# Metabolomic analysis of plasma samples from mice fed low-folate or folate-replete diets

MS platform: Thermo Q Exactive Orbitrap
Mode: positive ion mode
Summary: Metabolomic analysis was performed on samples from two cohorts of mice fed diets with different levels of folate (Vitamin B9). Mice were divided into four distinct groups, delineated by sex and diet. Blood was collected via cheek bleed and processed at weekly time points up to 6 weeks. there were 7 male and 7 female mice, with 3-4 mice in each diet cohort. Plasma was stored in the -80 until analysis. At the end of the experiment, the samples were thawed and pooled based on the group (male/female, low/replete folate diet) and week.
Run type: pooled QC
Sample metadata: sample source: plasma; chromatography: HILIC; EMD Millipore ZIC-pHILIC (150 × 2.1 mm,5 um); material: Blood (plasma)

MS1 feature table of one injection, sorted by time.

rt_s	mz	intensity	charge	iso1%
510	927.461	1.4e5	-	-
511	124.897	1.8e5	-	-
511	793.934	1.4e5	-	-
511	968.026	1.3e5	-	-
511	230.122	1.2e5	-	-
511	275.124	1.0e5	-	-
513	148.097	9.5e5	-	-
513	134.081	9.3e5	-	-
513	219.026	4.1e5	-	-
513	651.144	2.6e5	-	-
513	233.063	2.0e5	-	-
513	230.102	1.8e5	-	-
513	205.086	1.4e5	-	-
513	927.239	1.4e5	-	-
513	84.284	1.3e5	-	-
513	227.102	1.1e5	-	-
513	335.985	1.0e5	-	-
513	263.111	9.7e4	-	-
514	205.118	3.1e5	-	-
514	154.098	1.7e5	-	-
514	292.035	1.4e5	-	-
514	178.123	1.3e5	-	-
514	872.226	1.3e5	-	-
514	136.087	1.2e5	-	-
514	213.112	1.1e5	-	-
514	131.107	1.1e5	-	-
514	109.076	1.0e5	-	-
515	247.140	3.9e5	-	-
515	652.150	2.3e5	-	-
516	212.012	4.1e5	-	-
516	159.051	2.7e5	-	-
516	318.939	2.1e5	-	-
516	671.176	2.0e5	-	-
516	126.895	1.7e5	-	-
516	212.128	1.6e5	-	-
516	972.703	1.6e5	-	-
516	129.066	1.4e5	-	-
516	202.068	1.3e5	-	-
516	217.107	9.7e4	-	-
517	313.983	4.8e5	1	19
517	248.113	3.7e5	-	-
517	295.129	3.1e5	-	-
517	385.003	2.1e5	-	-
517	172.153	1.1e5	-	-
517	212.115	1.0e5	-	-
518	322.106	3.3e5	-	-
518	391.960	1.4e5	-	-
520	187.108	3.2e5	-	-
520	308.091	2.4e5	-	-
520	458.025	2.1e5	-	-
520	312.987	1.3e5	-	-
520	502.032	1.3e5	-	-
521	128.071	1.3e5	-	-
522	379.051	2.8e5	-	-
522	80.948	2.5e5	-	-
522	398.058	2.0e5	-	-
522	491.122	1.3e5	-	-
523	711.068	9.2e5	1	13
523	444.056	6.9e5	-	-
523	501.054	5.3e5	-	-
523	285.047	3.7e5	-	-
523	393.049	2.8e5	-	-
523	287.044	2.5e5	-	-
523	450.047	2.1e5	-	-
523	283.050	1.9e5	-	-
523	389.056	1.7e5	-	-
523	395.046	1.7e5	-	-
523	181.037	1.6e5	-	-
524	446.053	9.2e5	-	-
524	340.047	8.2e5	-	-
524	499.056	6.9e5	-	-
524	717.059	5.7e5	-	-
524	336.053	5.6e5	-	-
524	709.071	5.4e5	-	-
524	497.059	5.2e5	-	-
524	448.050	4.8e5	-	-
524	177.043	3.9e5	-	-
524	179.041	3.9e5	-	-
524	391.053	3.6e5	-	-
524	342.044	3.5e5	-	-
524	315.088	3.2e5	-	-
524	442.059	3.1e5	-	-
524	503.051	2.7e5	-	-
524	719.056	2.5e5	-	-
524	368.135	2.3e5	-	-
524	264.108	2.2e5	-	-
524	495.061	2.1e5	-	-
524	249.023	1.5e5	-	-
524	707.074	1.5e5	-	-
524	895.578	1.4e5	-	-
524	554.056	1.3e5	-	-
524	662.060	1.3e5	-	-
524	464.124	1.1e5	-	-
525	234.097	9.9e5	-	-
525	163.060	9.4e5	-	-
525	490.120	8.4e5	-	-
525	127.039	7.9e5	-	-
525	97.028	6.5e5	-	-
525	144.066	6.5e5	-	-
525	333.098	5.3e5	-	-
525	287.128	4.8e5	-	-
525	489.123	4.4e5	-	-
525	109.028	3.1e5	-	-
525	174.076	2.7e5	-	-
525	276.074	2.4e5	-	-
525	204.086	1.8e5	-	-
525	284.060	1.7e5	-	-
525	273.078	1.5e5	-	-
525	186.076	1.4e5	-	-
527	213.094	7.3e5	-	-
527	669.179	5.0e5	1	51
527	783.882	3.6e5	-	-
527	130.050	2.5e5	-	-
527	971.358	2.5e5	-	-
527	84.284	2.4e5	-	-
527	216.086	2.3e5	-	-
527	734.567	1.9e5	-	-
527	400.144	1.9e5	-	-
527	175.090	1.8e5	-	-
527	172.097	1.7e5	-	-
528	323.000	8.1e5	-	-
528	494.079	7.0e5	-	-
528	274.090	6.1e5	-	-
528	230.113	3.1e5	-	-
528	511.049	3.0e5	-	-
528	161.092	2.6e5	-	-
528	310.113	2.2e5	-	-
528	292.020	2.1e5	-	-
528	832.583	2.0e5	-	-
528	836.607	2.0e5	-	-
528	272.124	1.7e5	-	-
528	896.003	1.4e5	-	-
529	383.115	1.0e6	-	-
529	406.079	6.7e5	-	-
529	218.150	6.2e5	-	-
529	219.134	5.5e5	-	-
529	308.114	5.2e5	-	-
529	304.100	5.2e5	-	-
529	502.161	5.1e5	-	-
529	971.029	4.6e5	-	-
529	221.063	4.0e5	-	-
529	675.137	3.8e5	-	-
529	189.123	3.1e5	-	-
529	247.129	2.7e5	-	-
529	419.080	2.5e5	-	-
529	404.102	2.4e5	-	-
529	199.057	2.3e5	-	-
529	124.073	2.3e5	-	-
529	263.073	2.2e5	-	-
529	329.005	2.1e5	-	-
529	87.399	1.9e5	-	-
529	294.017	1.7e5	-	-
529	190.107	1.7e5	-	-
529	136.062	1.5e5	-	-
529	230.122	1.5e5	-	-
530	759.212	1.1e6	1	20
530	834.599	8.4e5	-	-
530	873.129	7.5e5	-	-
530	219.026	6.0e5	-	-
530	969.139	5.3e5	1	71
530	487.181	5.0e5	-	-
530	579.150	4.8e5	-	-
530	794.118	3.9e5	-	-
530	758.216	3.9e5	-	-
530	601.193	3.7e5	-	-
530	121.063	2.5e5	-	-
530	322.098	2.2e5	-	-
530	335.094	2.1e5	-	-
531	970.363	9.9e5	-	-
531	875.131	6.3e5	-	-
531	84.044	6.1e5	-	-
531	330.097	2.7e5	-	-
531	573.052	2.1e5	-	-
531	98.984	1.9e5	-	-
532	970.697	7.8e5	-	-
532	385.003	6.0e5	-	-
532	120.061	4.6e5	-	-
532	735.234	3.2e5	-	-
532	86.096	2.9e5	-	-
532	493.188	2.3e5	-	-
533	873.229	4.8e5	-	-
533	890.031	4.4e5	-	-
533	969.029	4.3e5	1	80
533	873.928	4.0e5	-	-
535	783.758	6.6e5	-	-
535	988.809	5.7e5	-	-
535	794.027	3.6e5	-	-
536	874.931	9.7e5	-	-
536	970.475	9.0e5	-	-
536	259.107	8.0e5	-	-
536	117.091	7.6e5	-	-
536	968.249	6.9e5	-	-
536	988.587	6.4e5	3	156
536	115.050	5.4e5	-	-
536	367.164	4.7e5	-	-
536	221.018	4.6e5	-	-
536	165.095	4.5e5	-	-
536	468.141	4.2e5	-	-
536	972.810	3.0e5	-	-
537	296.065	1.1e6	-	-
